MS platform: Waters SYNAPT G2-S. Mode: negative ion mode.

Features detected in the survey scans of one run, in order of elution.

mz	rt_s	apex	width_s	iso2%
305.2401	768	4.5e2	33	-
721.4746	768	2.8e2	16	-
669.4543	768	2.5e2	35	-
297.1525	768	2.1e2	36	-
758.5705	768	2.1e2	28	-
826.5687	768	2.1e2	51	-
747.4992	771	3.7e2	24	-
391.2543	771	3.6e2	20	-
237.0355	771	3.0e2	67	-
764.5811	771	2.7e2	23	-
291.7939	771	1.9e2	24	-
333.2457	771	1.6e2	60	-
489.2777	771	1.1e2	33	-
305.7907	775	3.7e2	36	-
128.9285	775	3.2e2	44	-
305.7142	775	2.3e2	39	-
305.8648	775	2.2e2	20	-
305.8977	775	1.8e2	44	-
724.5213	775	1.7e2	15	-
309.2021	775	1.6e2	28	-
434.3382	779	2.2e2	31	-
305.8201	779	2.1e2	33	-
266.1504	779	2.1e2	36	-
395.2102	779	1.6e2	16	-
305.8868	783	2.9e2	33	-
791.5048	783	1.4e2	41	-
349.2055	788	6.6e2	24	-
178.0511	788	3.4e2	36	-
479.3572	788	3.2e2	44	-
309.1743	788	3.0e2	36	-
363.2220	788	2.8e2	28	-
250.1443	788	2.0e2	20	-
305.5141	788	1.8e2	20	-
317.2153	791	5.2e2	40	-
473.2835	791	3.5e2	67	-
475.3480	791	3.0e2	28	-
121.0291	791	2.6e2	44	-
320.2337	791	2.1e2	52	-
677.4366	796	6.1e2	23	-
433.3349	796	4.8e2	16	-
